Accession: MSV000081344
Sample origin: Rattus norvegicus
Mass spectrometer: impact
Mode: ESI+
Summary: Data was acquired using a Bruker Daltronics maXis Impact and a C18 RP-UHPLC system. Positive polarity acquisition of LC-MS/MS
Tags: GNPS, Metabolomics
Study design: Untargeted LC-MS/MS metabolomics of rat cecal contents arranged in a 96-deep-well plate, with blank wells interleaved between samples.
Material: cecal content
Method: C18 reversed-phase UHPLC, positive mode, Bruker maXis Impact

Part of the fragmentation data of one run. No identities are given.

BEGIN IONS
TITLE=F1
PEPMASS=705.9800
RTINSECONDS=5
84.081 4
582.008 4
602.023 18
622.033 5
644.012 100
645.002 14
685.971 6
705.981 40
END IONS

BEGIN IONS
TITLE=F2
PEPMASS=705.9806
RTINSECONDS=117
602.026 21
622.029 10
644.010 100
645.014 13
685.974 7
705.982 39
END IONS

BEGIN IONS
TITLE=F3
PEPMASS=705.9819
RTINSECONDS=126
84.955 6
582.019 7
602.023 27
622.033 7
644.012 100
645.016 10
685.976 5
705.981 41
END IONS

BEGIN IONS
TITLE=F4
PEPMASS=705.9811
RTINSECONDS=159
84.959 5
582.018 6
602.025 18
603.031 5
622.023 7
644.011 100
645.018 15
705.985 31
END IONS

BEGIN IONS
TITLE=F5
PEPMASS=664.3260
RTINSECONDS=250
86.097 3
101.071 4
120.082 5
128.107 4
129.103 25
136.076 8
166.086 5
173.129 100
174.132 10
201.124 28
202.128 3
213.087 3
217.084 5
226.157 32
227.159 4
229.119 3
231.100 3
237.124 4
245.077 10
265.119 5
277.120 6
316.152 11
328.115 13
346.125 16
347.130 3
355.199 16
423.223 9
424.227 3
445.191 5
491.178 7
509.189 5
520.277 49
521.281 14
522.282 3
528.230 4
619.341 6
END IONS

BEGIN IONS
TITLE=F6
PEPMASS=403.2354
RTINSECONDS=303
95.084 3
107.085 3
131.084 3
133.101 5
135.079 3
143.086 4
145.098 7
147.119 5
157.060 3
157.103 4
159.120 5
161.137 3
171.118 4
173.092 3
175.118 4
180.103 4
185.130 3
187.149 3
197.134 3
211.148 4
213.128 4
227.140 5
235.143 2
249.043 3
273.170 3
286.190 4
319.123 4
331.210 100
332.214 15
349.221 3
351.232 5
367.234 6
369.244 3
385.232 4
387.254 5
403.231 71
END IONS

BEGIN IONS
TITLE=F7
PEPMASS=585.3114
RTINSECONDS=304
86.095 5
120.082 9
136.078 4
157.061 100
158.066 8
159.094 4
180.102 9
185.042 3
194.047 12
203.052 5
227.140 23
228.140 3
231.030 6
249.039 13
264.967 5
283.099 4
301.110 5
319.118 17
335.050 4
353.058 4
369.074 15
370.167 5
377.190 4
387.087 4
414.154 8
427.087 3
439.152 32
440.153 10
440.242 5
457.162 27
458.164 5
509.229 13
510.229 4
527.238 24
528.238 7
558.013 4
END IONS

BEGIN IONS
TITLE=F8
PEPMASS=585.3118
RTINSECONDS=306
120.081 10
129.102 4
136.075 3
157.062 100
158.065 7
180.103 4
194.046 9
203.051 7
227.139 19
228.144 3
229.154 3
231.030 4
238.092 4
245.153 4
249.040 12
264.970 7
282.978 4
319.119 21
344.078 7
353.056 3
369.071 13
377.195 4
387.081 9
396.149 4
414.154 11
421.138 3
439.151 34
440.153 4
440.245 5
457.161 30
458.167 8
509.228 17
510.234 5
527.241 21
528.245 4
558.015 4
END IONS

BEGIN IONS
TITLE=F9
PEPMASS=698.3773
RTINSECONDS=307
157.061 100
158.064 7
194.046 8
203.051 3
227.140 42
228.142 5
238.091 3
245.151 6
249.040 3
273.129 2
319.118 6
333.148 2
342.150 9
342.653 3
368.186 6
368.688 2
369.072 9
377.191 26
377.692 11
378.193 2
386.197 5
387.082 5
414.155 5
421.139 4
439.151 36
440.154 8
440.244 3
457.162 33
458.164 6
475.174 4
491.217 3
509.229 27
510.232 9
527.239 52
528.242 13
529.244 3
END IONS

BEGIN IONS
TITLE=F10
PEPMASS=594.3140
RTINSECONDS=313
86.096 13
120.083 18
129.102 17
142.949 16
157.062 100
158.065 14
180.103 23
227.141 24
228.061 64
237.069 29
243.100 27
245.149 19
249.043 22
254.157 18
263.097 14
297.014 12
299.176 14
301.110 19
303.168 12
343.167 59
344.175 57
345.179 42
346.189 16
369.198 27
437.108 18
455.111 54
468.252 24
469.255 18
470.268 68
471.272 19
509.227 17
525.194 48
526.206 15
591.312 21
592.289 18
592.321 17
END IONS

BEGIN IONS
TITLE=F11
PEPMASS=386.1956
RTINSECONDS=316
98.986 54
116.997 36
135.007 25
139.112 40
140.069 32
146.034 16
146.066 55
155.071 42
156.079 17
158.072 24
159.020 49
167.077 99
168.084 18
169.070 21
177.030 60
190.079 40
195.041 24
204.066 22
206.082 16
214.111 23
227.124 52
228.131 29
229.061 15
230.107 21
231.030 30
232.123 50
248.056 15
249.039 34
250.132 100
256.134 19
273.052 26
273.124 27
274.144 75
275.129 29
292.154 65
293.141 21
END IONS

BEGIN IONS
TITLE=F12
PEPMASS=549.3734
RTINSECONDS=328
121.062 2
139.112 2
157.060 2
157.099 2
157.125 2
211.148 2
227.140 3
245.148 6
250.189 2
291.190 2
301.138 4
302.149 2
303.151 2
307.193 2
335.116 3
345.242 2
347.264 2
363.248 4
365.276 2
379.244 5
380.252 2
461.233 2
477.305 5
481.252 2
529.314 2
529.352 5
531.368 3
532.361 2
533.335 2
546.348 9
547.360 78
549.377 100
END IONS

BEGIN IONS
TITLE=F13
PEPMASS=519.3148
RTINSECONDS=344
105.067 2
109.101 2
173.130 2
188.071 2
259.180 2
447.294 67
448.299 18
449.287 3
465.256 2
495.280 2
499.302 2
516.297 2
516.354 2
517.343 9
519.315 100
END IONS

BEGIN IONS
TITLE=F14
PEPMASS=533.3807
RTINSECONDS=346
147.116 3
227.145 2
277.148 3
291.198 2
307.188 2
345.235 2
347.254 3
349.147 2
363.246 4
429.239 5
430.235 2
447.241 17
447.308 2
448.244 4
463.232 3
465.252 31
466.257 7
467.257 2
480.348 3
481.229 2
483.258 14
484.265 6
511.260 8
512.259 3
513.258 2
515.366 3
516.370 3
530.353 6
531.365 71
533.382 100
END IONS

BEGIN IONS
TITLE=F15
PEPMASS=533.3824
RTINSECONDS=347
107.083 2
125.059 2
133.105 2
145.103 2
194.126 2
277.144 2
345.243 3
347.257 5
355.263 3
361.234 2
363.251 8
429.226 5
447.242 13
447.309 3
448.241 3
463.247 3
465.253 31
466.256 7
467.265 3
481.248 3
483.263 14
484.271 4
511.252 4
512.266 2
513.357 3
515.373 3
517.379 2
529.264 2
530.353 4
531.285 4
531.365 68
533.381 100
END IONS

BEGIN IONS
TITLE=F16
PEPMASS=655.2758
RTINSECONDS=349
159.118 2
301.156 2
345.146 1
355.267 2
371.261 1
410.260 1
429.233 2
437.281 1
446.777 1
447.239 2
463.222 1
465.247 2
596.260 1
631.416 2
631.912 2
632.405 2
632.904 1
652.406 2
653.411 1
655.277 100
END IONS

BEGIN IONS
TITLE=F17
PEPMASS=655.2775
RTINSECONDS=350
301.158 2
345.146 2
353.247 3
355.268 2
356.264 2
371.254 2
390.279 2
445.229 3
446.241 2
463.238 4
465.250 2
481.251 4
596.263 2
631.411 3
631.900 4
632.411 2
652.399 3
653.390 2
655.277 100
END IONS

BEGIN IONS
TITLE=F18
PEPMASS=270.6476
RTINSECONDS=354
70.066 45
88.077 54
97.029 52
102.092 38
106.086 100
145.100 30
157.063 62
205.114 27
212.239 34
230.248 37
256.265 79
END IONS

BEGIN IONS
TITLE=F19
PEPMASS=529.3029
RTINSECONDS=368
124.075 1
126.091 1
140.069 3
180.103 100
181.107 8
303.171 2
305.184 2
316.129 1
334.140 8
335.145 1
361.235 1
379.243 1
386.208 1
404.219 50
405.222 13
406.221 2
429.205 1
447.233 1
511.335 2
513.354 1
527.331 3
END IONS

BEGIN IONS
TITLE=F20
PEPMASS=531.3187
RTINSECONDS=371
126.092 3
140.069 1
180.103 100
181.106 12
303.171 1
334.139 1
404.218 7
405.222 2
513.351 1
529.350 5
END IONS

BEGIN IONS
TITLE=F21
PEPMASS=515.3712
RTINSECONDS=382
175.111 3
345.239 9
347.259 9
361.232 6
395.226 5
411.219 3
413.235 17
414.237 4
415.320 5
429.237 7
431.249 42
432.249 6
445.230 6
447.245 39
448.246 11
449.208 3
449.256 26
465.250 36
466.261 7
467.271 15
495.268 4
495.336 4
513.353 57
515.370 100
END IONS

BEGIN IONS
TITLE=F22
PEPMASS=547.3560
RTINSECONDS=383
178.091 5
341.116 6
423.139 6
431.250 7
448.246 5
449.257 13
465.250 17
467.265 11
494.006 9
527.336 11
529.207 6
529.350 12
530.348 6
531.363 10
545.282 8
545.346 51
547.360 100
END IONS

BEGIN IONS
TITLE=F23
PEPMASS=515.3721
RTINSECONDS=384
157.060 5
347.253 7
395.223 5
413.234 22
413.308 4
414.252 4
429.226 12
429.293 6
431.248 33
432.253 8
445.223 5
447.242 46
448.243 7
449.259 37
450.269 5
465.255 30
466.250 6
467.218 5
467.264 16
468.275 5
495.260 4
498.337 4
513.314 15
513.357 50
515.372 100
END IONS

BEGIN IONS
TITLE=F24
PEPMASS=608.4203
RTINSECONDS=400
135.119 2
147.117 3
149.133 2
175.147 3
215.180 5
221.155 3
235.168 2
243.210 2
247.170 4
261.188 3
321.260 2
339.267 4
355.266 4
357.280 100
358.283 19
359.287 4
402.257 3
403.266 4
410.257 6
410.759 3
411.268 9
411.765 2
412.273 5
413.238 3
429.228 4
431.247 11
432.249 4
447.242 27
448.246 8
449.258 36
450.262 6
451.265 2
465.255 6
466.254 3
467.267 17
468.273 4
END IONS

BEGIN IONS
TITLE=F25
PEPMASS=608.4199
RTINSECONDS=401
121.103 4
135.116 4
147.114 3
149.133 4
161.132 5
163.148 4
189.163 4
195.138 4
221.155 3
247.168 3
261.187 4
263.202 4
275.202 5
339.269 3
340.271 3
355.265 3
357.280 100
358.283 32
402.263 6
402.764 3
410.263 3
410.761 4
411.268 7
412.272 4
421.278 3
421.777 3
429.233 4
431.252 15
432.246 6
447.240 21
448.248 5
449.255 44
450.260 10
465.250 7
467.268 25
468.272 9
END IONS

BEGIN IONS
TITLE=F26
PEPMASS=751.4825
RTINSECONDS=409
303.173 3
357.278 5
358.281 3
359.223 3
373.230 2
415.282 2
416.292 3
471.109 2
679.454 4
680.452 3
751.482 100
END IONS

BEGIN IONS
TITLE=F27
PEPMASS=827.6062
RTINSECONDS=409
95.085 2
135.117 2
155.011 3
173.022 2
175.150 3
195.136 4
207.140 2
215.179 3
221.153 2
243.212 2
247.171 3
261.184 2
275.204 2
299.258 2
321.257 2
339.267 7
340.270 2
357.280 100
358.283 33
359.281 4
375.289 3
383.333 2
401.344 3
431.251 3
436.285 7
437.194 4
437.283 3
440.277 2
449.255 4
450.262 3
467.268 4
627.892 2
629.935 2
823.541 3
824.544 10
825.547 4
END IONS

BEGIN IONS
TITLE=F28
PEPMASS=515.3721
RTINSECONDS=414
86.098 4
104.105 12
184.075 72
258.114 3
361.238 5
363.251 8
413.237 4
431.250 6
449.260 13
457.298 4
467.268 8
495.348 4
513.277 4
513.356 53
515.370 100
END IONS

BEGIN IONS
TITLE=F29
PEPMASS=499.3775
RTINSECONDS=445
325.276 7
329.244 7
345.249 7
347.254 13
479.342 5
497.357 33
499.377 100
END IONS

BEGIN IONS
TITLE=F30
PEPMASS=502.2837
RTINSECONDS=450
231.158 3
415.255 18
416.259 6
433.263 59
434.266 15
435.264 4
451.274 100
452.276 29
453.280 5
479.263 2
499.377 30
500.375 14
END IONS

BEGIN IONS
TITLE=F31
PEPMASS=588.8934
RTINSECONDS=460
117.091 24
131.070 100
230.123 13
299.140 36
301.152 40
555.366 52
555.865 66
558.025 19
587.305 15
END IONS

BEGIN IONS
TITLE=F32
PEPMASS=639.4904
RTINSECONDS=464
321.210 7
339.222 47
340.226 13
341.210 6
357.171 4
357.233 100
358.235 27
375.242 54
376.245 11
607.448 4
639.488 33
END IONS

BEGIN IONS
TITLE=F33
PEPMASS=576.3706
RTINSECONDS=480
117.093 6
131.071 8
157.122 5
331.209 6
540.366 5
540.862 6
576.370 100
END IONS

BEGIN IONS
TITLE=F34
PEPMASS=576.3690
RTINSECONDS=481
115.076 5
131.070 6
491.292 4
540.363 6
576.370 100
END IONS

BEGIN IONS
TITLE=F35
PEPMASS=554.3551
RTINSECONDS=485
117.091 5
133.086 5
355.268 6
525.355 6
551.631 11
552.643 4
554.356 100
END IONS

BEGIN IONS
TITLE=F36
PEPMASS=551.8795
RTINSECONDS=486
117.052 42
175.134 42
355.262 100
549.368 51
END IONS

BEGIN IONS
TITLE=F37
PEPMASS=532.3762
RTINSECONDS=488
496.831 61
529.327 100
END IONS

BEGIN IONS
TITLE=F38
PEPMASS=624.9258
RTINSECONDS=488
393.971 2
413.977 1
415.972 1
455.988 2
475.994 2
477.989 4
540.006 10
541.009 1
558.016 3
622.029 100
623.032 17
END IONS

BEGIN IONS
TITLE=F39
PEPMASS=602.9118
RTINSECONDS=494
103.037 97
117.090 100
175.134 56
317.188 52
491.286 56
END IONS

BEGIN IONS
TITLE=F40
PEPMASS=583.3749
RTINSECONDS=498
389.212 6
547.367 6
554.371 6
580.297 8
583.375 100
END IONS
